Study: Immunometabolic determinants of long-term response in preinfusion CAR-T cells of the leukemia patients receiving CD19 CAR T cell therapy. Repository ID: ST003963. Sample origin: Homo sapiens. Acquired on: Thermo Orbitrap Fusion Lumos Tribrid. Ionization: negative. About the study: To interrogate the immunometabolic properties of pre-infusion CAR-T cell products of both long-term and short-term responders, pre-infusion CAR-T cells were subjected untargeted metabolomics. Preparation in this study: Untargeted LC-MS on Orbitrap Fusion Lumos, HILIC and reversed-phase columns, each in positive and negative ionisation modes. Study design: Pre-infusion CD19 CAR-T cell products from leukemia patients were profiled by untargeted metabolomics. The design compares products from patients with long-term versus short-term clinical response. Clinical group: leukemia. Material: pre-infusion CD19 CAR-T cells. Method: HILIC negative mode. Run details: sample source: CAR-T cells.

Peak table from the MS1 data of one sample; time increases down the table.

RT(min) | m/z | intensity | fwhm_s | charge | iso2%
5.72 | 137.9406 | 1.3e5 | 20 | - | -
5.72 | 219.8453 | 1.1e5 | 7 | - | -
5.72 | 221.8423 | 7.7e4 | 7 | - | -
5.72 | 202.1024 | 5.7e4 | 5 | - | -
5.72 | 171.0412 | 5.1e4 | 5 | - | -
5.72 | 261.8131 | 4.3e4 | 5 | - | -
5.72 | 226.0213 | 3.9e4 | 5 | - | -
5.72 | 297.8690 | 3.8e4 | 6 | - | -
5.72 | 217.1079 | 3.5e4 | 6 | - | -
5.72 | 215.8768 | 3.5e4 | 10 | - | -
5.72 | 166.8605 | 3.2e4 | 3 | - | -
5.72 | 72.0201 | 3.0e4 | 9 | - | -
5.72 | 220.8869 | 2.7e4 | 58 | - | -
5.72 | 246.9135 | 2.5e4 | 16 | - | -
5.73 | 116.0100 | 2.3e5 | 10 | - | -
5.73 | 213.8796 | 7.7e4 | 5 | - | -
5.73 | 282.9846 | 3.9e4 | 8 | - | -
5.73 | 261.9553 | 2.6e4 | 7 | - | -
5.74 | 97.9651 | 2.7e4 | 9 | - | -
5.75 | 223.0289 | 2.6e5 | 6 | 1 | 98
5.75 | 128.9993 | 1.5e5 | 6 | - | -
5.75 | 227.0232 | 7.8e4 | 6 | - | -
5.75 | 319.0559 | 5.6e4 | 5 | - | -
5.75 | 317.0591 | 3.8e4 | 5 | - | -
5.75 | 507.1155 | 3.5e4 | 4 | - | -
5.75 | 415.0830 | 3.2e4 | 4 | - | -
5.75 | 250.0479 | 3.1e4 | 6 | - | -
5.75 | 321.0530 | 2.9e4 | 5 | - | -
5.76 | 130.9963 | 1.1e5 | 8 | - | -
5.76 | 413.0861 | 5.2e4 | 5 | - | -
5.76 | 335.7967 | 4.1e4 | 3 | - | -
5.76 | 411.0890 | 3.0e4 | 6 | - | -
5.77 | 265.0748 | 3.6e4 | 8 | - | -
5.78 | 221.0307 | 7.7e4 | 4 | - | -
5.78 | 201.0773 | 4.1e4 | 30 | - | -
5.78 | 120.0166 | 4.0e4 | 8 | - | -
5.78 | 197.0934 | 3.7e4 | 9 | - | -
5.78 | 151.0613 | 2.8e4 | 3 | - | -
5.78 | 137.0276 | 2.8e4 | 6 | - | -
5.78 | 117.0015 | 2.5e4 | 5 | - | -
5.79 | 227.0593 | 7.6e4 | 5 | - | -
5.79 | 263.9401 | 5.8e4 | 5 | - | -
5.79 | 215.0146 | 5.3e4 | 4 | - | -
5.79 | 185.0123 | 3.2e4 | 5 | - | -
5.79 | 251.9812 | 2.9e4 | 13 | - | -
5.79 | 178.9839 | 2.7e4 | 5 | - | -
5.80 | 209.9340 | 2.0e5 | 22 | 1 | 38
5.80 | 262.9896 | 1.1e5 | 8 | - | -
5.80 | 155.0463 | 8.5e4 | 12 | - | -
5.80 | 143.0462 | 3.7e4 | 12 | - | -
5.80 | 196.0253 | 2.9e4 | 7 | - | -
5.80 | 197.9939 | 2.5e4 | 16 | - | -
5.80 | 112.9879 | 3.8e4 | 10 | - | -
5.80 | 75.0100 | 3.6e4 | 8 | - | -
5.80 | 312.9085 | 2.8e4 | 19 | - | -
5.80 | 276.9315 | 2.6e4 | 16 | - | -
5.81 | 252.9786 | 1.3e5 | 14 | - | -
5.81 | 336.8987 | 6.4e4 | 12 | 1 | -
5.81 | 270.8983 | 3.2e4 | 29 | - | -
5.81 | 330.9561 | 2.5e4 | 12 | - | -
5.82 | 73.0295 | 2.0e5 | 47 | - | -
5.82 | 233.9242 | 1.3e5 | 31 | - | -
5.82 | 287.9116 | 1.2e5 | 15 | - | -
5.82 | 234.9216 | 9.3e4 | 14 | - | -
5.82 | 202.0569 | 8.9e4 | 3 | - | -
5.82 | 272.8832 | 8.3e4 | 18 | - | -
5.82 | 268.9013 | 6.8e4 | 30 | - | -
5.82 | 212.9281 | 5.7e4 | 18 | - | -
5.82 | 328.9590 | 5.4e4 | 15 | - | -
5.82 | 289.9085 | 5.0e4 | 13 | - | -
5.82 | 214.9138 | 2.7e4 | 10 | - | -
5.83 | 290.9058 | 3.3e4 | 13 | - | -
5.83 | 242.0785 | 2.8e4 | 9 | - | -
5.84 | 202.0442 | 3.9e4 | 5 | - | -
5.84 | 89.0211 | 3.4e4 | 8 | - | -
5.86 | 189.0341 | 2.2e5 | 8 | - | -
5.86 | 291.8572 | 2.8e4 | 13 | - | -
5.87 | 115.0401 | 2.6e5 | 4 | - | -
5.87 | 186.0773 | 7.4e4 | 5 | - | -
5.87 | 197.8082 | 2.9e4 | 8 | - | -
5.87 | 255.8220 | 2.9e4 | 5 | - | -
5.88 | 91.0302 | 1.4e5 | 33 | - | -
5.88 | 257.8190 | 3.1e4 | 4 | - | -
5.89 | 292.8915 | 2.4e5 | 16 | - | -
5.89 | 256.9611 | 1.2e5 | 15 | - | -
5.89 | 364.8892 | 1.0e5 | 22 | - | -
5.89 | 370.8687 | 1.0e5 | 11 | - | -
5.89 | 366.8864 | 5.1e4 | 16 | - | -
5.89 | 293.8911 | 4.8e4 | 17 | - | -
5.89 | 160.9357 | 3.4e4 | 16 | - | -
5.89 | 334.9385 | 3.3e4 | 12 | - | -
5.89 | 154.9283 | 3.1e4 | 23 | - | -
5.89 | 284.7751 | 2.9e4 | 9 | - | -
5.89 | 311.9015 | 2.5e4 | 12 | - | -
5.90 | 116.0099 | 1.5e5 | 8 | - | -
5.90 | 112.9894 | 2.8e4 | 6 | - | -
5.91 | 115.0401 | 2.4e5 | 4 | - | -
5.92 | 242.8965 | 4.4e4 | 14 | - | -
5.94 | 270.7980 | 8.0e4 | 11 | - | -
5.94 | 266.8038 | 7.2e4 | 11 | - | -
5.94 | 210.8420 | 6.2e4 | 12 | - | -
5.94 | 208.8449 | 4.6e4 | 13 | - | -
5.94 | 178.2908 | 3.2e4 | 4 | - | -
5.94 | 244.8928 | 2.6e4 | 18 | - | -
5.95 | 121.9441 | 8.5e4 | 28 | - | -
5.95 | 168.8362 | 7.4e4 | 11 | - | -
5.95 | 148.9801 | 3.3e4 | 11 | - | -
5.96 | 119.9470 | 2.3e5 | 29 | - | -
5.96 | 268.8009 | 1.2e5 | 11 | - | -
5.96 | 146.9831 | 1.0e5 | 12 | - | -
5.96 | 212.8392 | 3.0e4 | 12 | - | -
5.97 | 243.9679 | 5.8e4 | 13 | - | -
5.97 | 317.0645 | 3.3e4 | 11 | - | -
5.97 | 201.0386 | 3.0e4 | 7 | - | -
5.97 | 293.8229 | 2.8e4 | 9 | - | -
5.97 | 326.7596 | 2.6e4 | 9 | - | -
5.97 | 218.1032 | 1.3e5 | 11 | - | -
5.97 | 170.8332 | 1.1e5 | 11 | - | -
5.97 | 272.7951 | 2.5e4 | 11 | - | -
5.98 | 295.8198 | 3.2e4 | 10 | - | -
5.98 | 174.8286 | 3.1e4 | 12 | - | -
5.98 | 300.8551 | 2.9e4 | 13 | - | -
5.99 | 171.9469 | 1.1e5 | 12 | - | -
5.99 | 165.0660 | 6.2e4 | 5 | - | -
6.00 | 165.0812 | 2.0e5 | 2 | - | -
6.00 | 171.0274 | 1.1e5 | 10 | - | -
6.00 | 172.8304 | 7.0e4 | 11 | - | -
6.01 | 277.0885 | 1.6e5 | 8 | 1 | -
6.01 | 99.9258 | 7.0e4 | 31 | - | -
6.01 | 432.9535 | 4.3e4 | 10 | - | -
6.01 | 202.8094 | 3.8e4 | 11 | - | -
6.01 | 227.0160 | 3.8e4 | 5 | - | -
6.01 | 264.9504 | 3.0e4 | 17 | - | -
6.01 | 192.9587 | 2.7e4 | 15 | - | -
6.02 | 257.9835 | 1.6e5 | 8 | - | -
6.02 | 201.6825 | 6.7e4 | 9 | - | -
6.02 | 181.0700 | 6.3e4 | 7 | - | -
6.02 | 116.9344 | 2.7e4 | 18 | - | -
6.02 | 227.0589 | 2.5e4 | 10 | - | -
6.03 | 202.0611 | 2.1e5 | 11 | - | -
6.03 | 87.0200 | 5.4e4 | 11 | - | -
6.03 | 165.0904 | 5.0e4 | 4 | - | -
6.03 | 155.0097 | 4.7e4 | 14 | - | -
6.03 | 148.9912 | 4.0e4 | 11 | - | -
6.03 | 300.9388 | 3.8e4 | 8 | - | -
6.03 | 302.9368 | 2.9e4 | 7 | - | -
6.03 | 372.0783 | 2.6e4 | 23 | - | -
6.04 | 116.0099 | 1.4e5 | 3 | - | -
6.04 | 175.0247 | 6.8e4 | 3 | - | -
6.04 | 201.6859 | 6.3e4 | 12 | - | -
6.04 | 114.9363 | 5.6e4 | 20 | - | -
6.04 | 202.1055 | 5.3e4 | 9 | - | -
6.05 | 261.0627 | 1.2e5 | 9 | - | -
6.05 | 203.0819 | 6.3e4 | 6 | - | -
6.05 | 289.9923 | 5.2e4 | 10 | - | -
6.05 | 398.1235 | 3.7e4 | 10 | - | -
6.05 | 100.9336 | 2.7e4 | 9 | - | -
6.05 | 112.9894 | 2.6e4 | 13 | - | -
6.05 | 202.0963 | 1.4e5 | 5 | - | -
6.05 | 394.0554 | 1.3e5 | 7 | 1 | -
6.05 | 290.9687 | 1.2e5 | 10 | - | -
6.05 | 354.1426 | 8.9e4 | 8 | - | -
6.05 | 133.0143 | 8.6e4 | 4 | - | -
6.05 | 202.1025 | 8.0e4 | 3 | - | -
6.05 | 305.0368 | 6.8e4 | 10 | - | -
6.05 | 323.0642 | 6.8e4 | 9 | - | -
6.05 | 267.0654 | 6.7e4 | 12 | - | -
6.05 | 334.0343 | 6.2e4 | 7 | - | -
6.05 | 179.0908 | 5.5e4 | 6 | - | -
6.05 | 178.2932 | 4.4e4 | 5 | - | -
6.05 | 257.0280 | 4.2e4 | 4 | - | -
6.05 | 298.9419 | 3.8e4 | 8 | - | -
6.05 | 241.0911 | 3.6e4 | 7 | - | -
6.05 | 362.9954 | 3.2e4 | 9 | - | -
6.05 | 89.0209 | 3.1e4 | 4 | - | -
6.05 | 89.8135 | 3.0e4 | 10 | - | -
6.05 | 201.9068 | 2.8e4 | 16 | - | -
6.05 | 147.0452 | 2.5e4 | 6 | - | -
6.05 | 307.0860 | 2.5e4 | 8 | - | -
6.06 | 72.0091 | 8.6e4 | 8 | - | -
6.06 | 202.4747 | 6.8e4 | 9 | - | -
6.06 | 303.1098 | 5.2e4 | 10 | - | -
6.06 | 202.0456 | 5.0e4 | 6 | - | -
6.06 | 263.0730 | 4.3e4 | 5 | - | -
6.06 | 245.9836 | 3.5e4 | 13 | - | -
6.06 | 165.3666 | 2.9e4 | 8 | - | -
6.06 | 202.1320 | 2.5e4 | 3 | - | -
6.06 | 341.0366 | 2.5e4 | 9 | - | -
6.07 | 115.0401 | 2.5e5 | 9 | - | -
6.07 | 194.9060 | 1.8e5 | 29 | - | -
6.07 | 202.0580 | 1.3e5 | 6 | - | -
6.07 | 341.9660 | 6.1e4 | 11 | - | -
6.07 | 256.0592 | 4.1e4 | 15 | - | -
6.07 | 202.4716 | 3.5e4 | 4 | - | -
6.07 | 268.1303 | 3.0e4 | 24 | - | -
6.08 | 166.0720 | 9.4e4 | 8 | - | -
6.08 | 387.0400 | 5.1e4 | 9 | - | -
6.08 | 202.1087 | 3.9e4 | 10 | - | -
6.08 | 285.0990 | 3.7e4 | 9 | - | -
6.08 | 268.9632 | 3.6e4 | 10 | - | -
6.08 | 302.0548 | 3.4e4 | 14 | - | -
6.08 | 195.9062 | 3.0e4 | 25 | - | -
6.08 | 119.0696 | 2.5e4 | 10 | - | -
6.09 | 329.0812 | 2.0e5 | 8 | 1 | -
6.09 | 339.0400 | 1.7e5 | 9 | 1 | -
6.09 | 250.0525 | 1.3e5 | 11 | 1 | -
6.09 | 435.1425 | 1.1e5 | 8 | 1 | -
6.09 | 517.1454 | 5.3e4 | 6 | - | -
6.09 | 289.9992 | 4.1e4 | 15 | - | -
6.09 | 246.0747 | 3.6e4 | 8 | - | -
6.09 | 156.9445 | 3.1e4 | 35 | - | -
6.09 | 201.9584 | 2.8e4 | 19 | - | -
6.09 | 172.0618 | 2.6e4 | 12 | - | -
6.10 | 217.0028 | 1.9e5 | 19 | - | -
6.10 | 285.9997 | 1.4e5 | 14 | 1 | -
6.10 | 165.0194 | 7.3e4 | 18 | - | -
6.10 | 411.0844 | 6.8e4 | 8 | - | -
6.10 | 156.9978 | 5.2e4 | 22 | - | -
6.10 | 202.1148 | 3.2e4 | 10 | - | -
6.10 | 287.9781 | 2.9e4 | 9 | - | -
6.10 | 227.9730 | 2.8e4 | 15 | - | -
6.10 | 236.9712 | 2.7e4 | 11 | - | -
6.10 | 237.9507 | 2.6e4 | 16 | - | -
6.12 | 235.9535 | 2.1e5 | 29 | - | -
6.12 | 282.0843 | 1.4e5 | 11 | - | -
6.12 | 202.0551 | 6.1e4 | 7 | - | -
6.12 | 242.0515 | 2.7e4 | 12 | - | -
6.15 | 130.0874 | 2.3e5 | 21 | - | -
6.15 | 173.9575 | 1.0e5 | 17 | - | -
6.15 | 311.9016 | 3.4e4 | 13 | - | -
6.15 | 230.9163 | 3.2e4 | 23 | - | -
6.15 | 202.0278 | 2.8e4 | 9 | - | -
6.15 | 223.1067 | 2.7e4 | 13 | - | -
6.16 | 154.9474 | 2.3e5 | 17 | - | -
6.16 | 165.0340 | 1.8e5 | 9 | - | -
6.16 | 313.9310 | 1.3e5 | 21 | - | -
6.16 | 310.9021 | 1.1e5 | 13 | - | -
6.16 | 292.9458 | 9.2e4 | 13 | - | -
6.16 | 201.0258 | 3.6e4 | 20 | - | -
6.16 | 346.8787 | 3.3e4 | 24 | - | -
6.17 | 234.9758 | 7.6e4 | 20 | - | -
6.17 | 118.0299 | 5.3e4 | 84 | - | -
6.17 | 87.0088 | 2.9e5 | 5 | - | -
6.17 | 247.1514 | 5.8e4 | 10 | - | -
6.17 | 89.0268 | 3.9e4 | 10 | - | -
6.18 | 165.1483 | 2.0e5 | 10 | - | -
6.18 | 232.9748 | 4.9e4 | 14 | - | -
6.18 | 212.0901 | 3.5e4 | 10 | - | -
6.19 | 100.0040 | 2.1e5 | 21 | - | -
6.19 | 85.9996 | 2.8e4 | 18 | - | -
6.20 | 103.0037 | 1.4e5 | 12 | - | -
6.20 | 278.0004 | 6.1e4 | 14 | - | -
6.20 | 257.9605 | 3.5e4 | 9 | - | -
6.20 | 286.9507 | 3.2e4 | 11 | - | -
6.20 | 434.8614 | 3.0e4 | 8 | - | -
6.20 | 364.0877 | 2.7e4 | 9 | - | -
6.21 | 96.9762 | 7.3e4 | 22 | - | -
6.21 | 104.0100 | 4.7e4 | 10 | - | -
6.21 | 257.0279 | 4.0e4 | 6 | - | -
6.21 | 358.8918 | 3.8e4 | 8 | - | -
6.21 | 258.9577 | 2.5e4 | 7 | - | -
6.22 | 187.0977 | 8.3e4 | 14 | - | -
6.22 | 336.9098 | 7.8e4 | 8 | 1 | -
6.22 | 334.9385 | 6.6e4 | 9 | - | -
6.22 | 418.9131 | 5.6e4 | 7 | - | -
6.22 | 374.8946 | 5.4e4 | 9 | - | -
6.22 | 315.9277 | 4.5e4 | 10 | - | -
6.22 | 290.8833 | 3.2e4 | 9 | - | -
6.22 | 316.9260 | 2.8e4 | 7 | - | -
6.22 | 314.8734 | 2.6e4 | 6 | - | -
6.23 | 254.9610 | 2.2e5 | 10 | - | -
6.23 | 256.9610 | 2.0e5 | 9 | - | -
6.23 | 143.9914 | 9.8e4 | 10 | - | -
6.23 | 236.9528 | 8.9e4 | 8 | - | -
6.23 | 217.0295 | 5.3e4 | 13 | - | -
6.23 | 396.9308 | 5.2e4 | 8 | - | -
6.23 | 338.9640 | 5.1e4 | 9 | - | -
6.23 | 254.9066 | 4.7e4 | 8 | - | -
6.23 | 294.8883 | 3.0e4 | 29 | - | -
6.23 | 360.9461 | 2.9e4 | 5 | - | -
6.23 | 334.9017 | 2.8e4 | 9 | - | -
6.23 | 155.9470 | 2.7e4 | 16 | - | -
6.23 | 178.9838 | 2.7e4 | 13 | - | -
6.24 | 196.9946 | 2.8e5 | 13 | - | -
6.24 | 115.0401 | 2.7e5 | 9 | - | -
6.24 | 116.9725 | 2.4e5 | 16 | - | -
6.24 | 314.9282 | 1.9e5 | 9 | - | -
6.24 | 141.0220 | 8.9e4 | 9 | - | -
6.24 | 232.9790 | 7.7e4 | 17 | - | -
6.24 | 174.9546 | 7.2e4 | 13 | - | -
6.24 | 194.9399 | 3.7e4 | 9 | - | -
6.24 | 197.9940 | 2.9e4 | 13 | - | -
6.24 | 330.9560 | 2.8e4 | 9 | - | -
6.25 | 87.0088 | 2.7e5 | 6 | - | -
6.25 | 215.0325 | 1.6e5 | 13 | - | -
6.25 | 276.9428 | 8.3e4 | 9 | - | -
6.25 | 336.9642 | 6.0e4 | 9 | - | -
6.25 | 328.9589 | 5.6e4 | 9 | - | -
6.25 | 157.0118 | 5.1e4 | 5 | - | -
6.25 | 278.9974 | 4.6e4 | 9 | - | -
6.25 | 221.0039 | 3.0e4 | 8 | - | -
6.25 | 112.9892 | 3.0e4 | 8 | - | -
6.25 | 159.9864 | 2.8e4 | 3 | - | -
6.25 | 316.9812 | 2.7e4 | 9 | - | -
6.26 | 223.0200 | 2.4e5 | 8 | - | -
6.26 | 305.0231 | 1.8e5 | 7 | 1 | -
6.26 | 156.9909 | 9.7e4 | 9 | - | -
6.26 | 387.0263 | 8.7e4 | 5 | - | -
6.26 | 358.9462 | 8.5e4 | 7 | - | -
6.26 | 118.9695 | 7.4e4 | 17 | - | -
6.26 | 170.0070 | 4.0e4 | 4 | - | -
6.26 | 440.9493 | 3.9e4 | 6 | - | -
6.26 | 197.9635 | 3.6e4 | 8 | - | -
6.26 | 414.8874 | 3.5e4 | 8 | - | -
6.26 | 280.9786 | 3.0e4 | 7 | - | -
6.26 | 362.9819 | 2.8e4 | 8 | - | -
6.26 | 202.0483 | 5.9e4 | 10 | - | -
6.27 | 338.9739 | 6.0e4 | 2 | - | -
6.27 | 389.0359 | 5.7e4 | 2 | - | -
6.27 | 132.0125 | 2.7e4 | 16 | - | -
6.28 | 200.9854 | 1.9e5 | 3 | - | -
6.28 | 307.0326 | 1.8e5 | 2 | - | -
6.28 | 202.9820 | 6.4e4 | 5 | - | -
6.28 | 295.0097 | 5.1e4 | 6 | - | -
6.28 | 254.0198 | 4.0e4 | 3 | - | -
6.28 | 285.9624 | 3.9e4 | 3 | - | -
6.28 | 424.9598 | 3.2e4 | 2 | - | -
6.28 | 163.0401 | 2.5e4 | 69 | - | -
6.29 | 475.0579 | 2.4e5 | 3 | - | -
6.29 | 367.0007 | 1.6e5 | 3 | - | -
6.29 | 325.0161 | 1.6e5 | 3 | - | -
6.29 | 394.0197 | 1.2e5 | 3 | - | -
6.29 | 308.0359 | 9.0e4 | 3 | - | -
6.29 | 533.0166 | 8.8e4 | 3 | - | -
6.29 | 511.0345 | 7.8e4 | 2 | - | -
6.29 | 228.0042 | 7.4e4 | 4 | - | -
6.29 | 431.0939 | 7.1e4 | 3 | - | -
6.29 | 372.0377 | 6.4e4 | 3 | - | -
6.29 | 181.0004 | 6.2e4 | 5 | - | -
6.29 | 201.6856 | 6.1e4 | 6 | - | -
6.29 | 368.9981 | 5.7e4 | 3 | - | -
6.29 | 641.0741 | 5.6e4 | 2 | - | -
6.29 | 303.0343 | 5.4e4 | 3 | - | -
6.29 | 241.0033 | 4.9e4 | 5 | - | -
6.29 | 491.0326 | 2.7e4 | 3 | - | -
6.29 | 345.0188 | 2.7e4 | 2 | - | -
6.29 | 451.9788 | 2.6e4 | 2 | - | -
6.30 | 143.0264 | 1.6e5 | 6 | - | -
6.30 | 220.9697 | 1.2e5 | 6 | - | -
6.30 | 323.0368 | 9.1e4 | 4 | - | -
6.30 | 619.0919 | 8.2e4 | 3 | - | -
6.30 | 597.1098 | 7.3e4 | 3 | - | -
6.30 | 281.0520 | 5.7e4 | 3 | - | -
6.30 | 286.0540 | 5.7e4 | 4 | - | -
6.30 | 350.0558 | 4.8e4 | 2 | - | -
6.30 | 560.0363 | 3.0e4 | 3 | - | -
6.30 | 469.0497 | 2.9e4 | 3 | - | -
6.30 | 677.0502 | 2.8e4 | 2 | - | -
6.31 | 409.1122 | 2.3e5 | 3 | - | -
6.31 | 116.0354 | 1.8e5 | 5 | - | -
6.31 | 264.0719 | 1.7e5 | 4 | - | -
6.31 | 134.8948 | 4.9e4 | 5 | - | -
6.31 | 263.0656 | 3.4e4 | 3 | - | -
6.31 | 325.0340 | 3.2e4 | 3 | - | -
6.31 | 235.0378 | 3.1e4 | 3 | - | -
6.32 | 179.0032 | 2.1e5 | 6 | - | -
6.32 | 355.0425 | 5.4e4 | 4 | - | -
6.32 | 671.1012 | 4.1e4 | 2 | - | -
6.32 | 461.1213 | 3.8e4 | 3 | - | -
6.32 | 541.0612 | 3.2e4 | 3 | - | -
6.32 | 199.1711 | 2.7e4 | 22 | - | -
6.33 | 73.0295 | 2.1e5 | 47 | - | -
6.33 | 261.0530 | 2.0e5 | 5 | - | -
6.33 | 505.0844 | 1.9e5 | 4 | - | -
6.33 | 76.0484 | 1.8e5 | 5 | - | -
6.33 | 397.0271 | 1.0e5 | 5 | - | -
6.33 | 316.0825 | 9.8e4 | 3 | - | -
6.33 | 338.0645 | 8.2e4 | 5 | - | -
6.33 | 649.1188 | 8.1e4 | 3 | - | -
6.33 | 370.8691 | 6.6e4 | 2 | - | -
6.33 | 283.0350 | 5.4e4 | 4 | - | -
6.33 | 313.0617 | 5.2e4 | 4 | - | -
6.33 | 424.0469 | 5.1e4 | 5 | - | -
6.33 | 333.0607 | 4.5e4 | 4 | - | -
6.33 | 679.1452 | 4.5e4 | 4 | - | -
6.33 | 232.0380 | 4.3e4 | 6 | - | -
6.33 | 563.0434 | 4.2e4 | 4 | - | -
6.33 | 627.1365 | 4.2e4 | 2 | - | -
6.33 | 402.0649 | 3.8e4 | 3 | - | -
6.33 | 482.0974 | 3.0e4 | 2 | - | -
6.33 | 178.2939 | 2.8e4 | 4 | - | -
6.33 | 399.0246 | 2.7e4 | 4 | - | -
6.33 | 372.0077 | 2.6e4 | 4 | - | -
6.34 | 202.0544 | 1.3e5 | 6 | - | -
6.34 | 294.1006 | 9.1e4 | 4 | - | -
6.34 | 229.0480 | 8.2e4 | 4 | - | -
6.34 | 201.0710 | 7.3e4 | 6 | - | -
6.34 | 101.0214 | 5.0e4 | 5 | - | -
6.34 | 120.7074 | 4.6e4 | 5 | - | -
6.34 | 75.0421 | 4.1e4 | 5 | - | -
